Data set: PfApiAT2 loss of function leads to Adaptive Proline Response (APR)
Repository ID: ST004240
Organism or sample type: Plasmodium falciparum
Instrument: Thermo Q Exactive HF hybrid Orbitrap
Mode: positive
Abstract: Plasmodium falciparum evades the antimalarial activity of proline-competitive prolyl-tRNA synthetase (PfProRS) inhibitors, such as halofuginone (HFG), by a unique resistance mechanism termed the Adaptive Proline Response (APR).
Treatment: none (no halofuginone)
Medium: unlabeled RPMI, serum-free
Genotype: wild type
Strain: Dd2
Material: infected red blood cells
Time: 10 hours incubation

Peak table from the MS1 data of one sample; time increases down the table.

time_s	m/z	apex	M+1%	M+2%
116	518.493	1.3e6	35	-
116	536.504	1.1e6	39	-
116	399.250	1.0e6	18	-
116	560.501	8.7e5	36	-
116	634.235	2.9e5	-	-
116	703.706	1.3e6	59	16
116	75.074	1.1e6	-	-
116	388.355	4.7e5	-	-
116	540.536	4.3e5	-	-
116	524.503	3.9e5	-	-
116	558.485	3.2e5	40	-
116	506.493	3.0e5	37	-
117	340.356	2.6e6	35	-
117	352.357	5.0e5	-	-
117	625.265	4.2e5	-	-
117	492.477	6.9e5	30	-
117	275.258	5.8e5	26	-
117	510.488	5.2e5	-	-
117	376.297	6.8e5	-	-
117	489.234	3.0e5	-	-
118	75.074	2.1e6	-	-
118	409.175	1.5e6	22	-
118	84.584	1.5e6	-	-
118	339.323	9.6e5	-	-
118	75.185	8.8e5	-	-
118	75.073	7.1e5	-	-
118	303.305	5.7e5	-	-
118	84.835	4.4e5	-	-
118	299.139	3.8e5	-	-
118	170.154	3.7e5	-	-
118	268.263	3.6e5	-	-
118	136.021	3.4e5	-	-
118	75.184	2.8e5	-	-
118	387.192	3.0e6	21	-
118	244.190	9.9e5	17	-
118	240.232	5.1e5	-	-
118	724.526	4.5e5	62	-
118	254.248	4.0e5	-	-
118	337.638	3.8e5	-	-
118	339.053	3.4e5	-	-
118	325.329	3.3e5	-	-
118	561.311	3.0e5	-	-
118	75.074	1.8e6	-	-
118	226.180	1.3e6	15	-
118	226.216	5.4e5	-	-
118	208.169	3.0e5	-	-
119	611.249	3.4e6	36	-
119	673.659	1.8e6	41	-
119	324.325	1.1e6	-	-
119	358.308	7.2e5	36	-
119	325.118	5.5e5	23	-
119	450.233	4.8e5	-	-
119	647.644	2.8e6	65	12
119	312.326	2.3e6	23	-
119	319.299	1.1e6	30	-
119	478.197	1.0e6	27	-
119	509.279	5.1e5	39	-
119	417.334	4.8e5	-	-
119	247.227	4.7e5	-	-
119	382.367	4.2e5	-	-
119	671.644	3.3e5	-	-
119	237.185	3.1e5	-	-
119	120.056	4.1e5	-	-
119	367.335	1.0e6	33	-
119	74.096	7.8e5	-	-
119	356.292	3.0e5	-	-
120	542.250	5.4e5	-	-
120	312.317	4.6e5	-	-
120	308.294	1.4e6	25	-
120	192.138	1.1e6	17	-
120	547.520	3.7e5	-	-
121	282.279	2.3e6	17	-
121	284.294	9.4e5	19	-
121	306.279	4.5e5	34	-
121	392.290	3.6e5	-	-
121	374.302	2.1e6	23	-
121	355.320	5.0e5	23	-
121	350.326	2.8e5	-	-
121	212.201	3.2e6	13	-
121	395.363	1.3e6	25	-
121	399.394	1.1e6	27	-
121	532.355	8.2e5	30	-
121	224.092	5.3e5	-	-
121	390.313	3.4e5	28	-
121	595.255	3.2e5	-	-
121	333.299	3.0e5	-	-
121	283.153	2.9e5	-	-
122	280.263	6.4e5	19	-
122	249.206	1.2e6	15	-
122	340.320	9.0e5	24	-
122	228.232	6.3e5	-	-
122	397.379	4.3e5	35	-
122	361.175	3.9e5	28	-
122	335.294	3.8e5	27	-
122	223.988	2.8e5	-	-
122	278.247	1.0e6	21	-
122	256.263	9.9e5	21	-
122	287.139	4.7e5	-	-
122	599.250	4.3e5	45	-
122	113.060	2.9e5	-	-
122	319.284	9.6e5	18	-
122	345.144	6.2e5	19	-
122	336.311	6.1e5	-	-
122	627.244	5.4e5	-	-
122	600.353	3.1e5	46	-
123	307.247	1.2e6	16	-
123	169.086	6.4e5	-	-
123	285.123	3.4e5	-	-
123	324.275	3.2e5	-	-
123	255.112	3.2e6	18	-
123	400.305	9.4e5	26	-
123	291.252	4.4e5	-	-
123	291.216	1.7e6	16	-
123	166.086	1.1e6	-	-
123	233.174	6.1e5	-	-
123	165.091	3.5e5	-	-
123	356.352	3.4e5	-	-
123	195.138	3.3e5	-	-
123	235.190	2.7e5	-	-
124	631.275	1.3e6	40	-
124	200.201	9.5e5	-	-
124	267.159	7.9e5	-	-
124	235.154	4.7e5	-	-
124	394.352	4.3e5	-	-
124	253.179	4.1e5	-	-
124	371.123	3.6e5	-	-
124	308.243	3.5e5	-	-
124	225.148	3.4e5	-	-
124	181.122	3.4e5	-	-
124	277.237	3.1e5	-	-
124	99.044	2.9e5	-	-
124	350.305	2.9e6	24	-
124	179.143	2.5e6	12	-
124	348.289	2.4e6	21	-
124	109.101	2.2e6	10	-
124	250.177	2.1e6	10	-
124	163.133	1.9e6	-	-
124	123.081	1.8e6	-	-
124	324.289	1.7e6	24	-
124	268.227	1.6e6	17	-
124	366.300	1.4e6	30	-
124	183.078	1.1e6	-	-
124	361.139	1.0e6	28	-
124	296.258	9.8e5	25	-
124	375.154	9.2e5	-	-
124	183.102	9.2e5	-	-
124	298.274	8.9e5	18	-
124	151.148	8.8e5	-	-
124	133.101	8.7e5	-	-
124	186.149	7.9e5	-	-
124	293.195	7.9e5	-	-
124	258.206	7.7e5	-	-
124	167.107	7.7e5	-	-
124	101.060	7.4e5	-	-
124	482.228	7.2e5	35	-
124	115.076	7.1e5	-	-
124	547.520	7.0e5	43	-
124	209.153	6.9e5	-	-
124	111.081	6.9e5	-	-
124	229.193	6.8e5	-	-
124	141.091	6.6e5	-	-
124	347.159	6.6e5	-	-
124	123.117	6.6e5	-	-
124	81.070	6.3e5	-	-
124	496.208	6.3e5	-	-
124	364.284	6.0e5	33	-
124	380.336	5.9e5	-	-
124	329.149	5.9e5	-	-
124	147.117	5.7e5	-	-
124	239.200	5.6e5	-	-
124	129.091	5.6e5	-	-
124	386.326	5.6e5	31	-
124	424.363	5.4e5	-	-
124	332.294	5.4e5	-	-
124	294.242	5.3e5	-	-
124	391.150	5.2e5	-	-
124	494.192	5.1e5	-	-
124	153.091	5.1e5	-	-
124	346.274	4.7e5	-	-
124	238.216	4.6e5	-	-
124	335.221	4.5e5	-	-
124	125.096	4.4e5	-	-
124	273.253	4.4e5	-	-
124	154.086	4.2e5	-	-
124	105.070	4.2e5	-	-
124	322.274	4.2e5	-	-
124	450.202	4.2e5	-	-
124	85.065	3.8e5	-	-
124	165.127	3.8e5	-	-
124	207.138	3.7e5	-	-
124	137.132	3.7e5	-	-
124	127.112	3.7e5	-	-
124	282.204	3.7e5	-	-
124	645.291	3.6e5	-	-
124	283.107	3.6e5	-	-
124	165.164	3.5e5	-	-
124	180.175	3.5e5	-	-
124	480.176	3.4e5	-	-
124	223.169	3.4e5	-	-
124	363.310	3.4e5	-	-
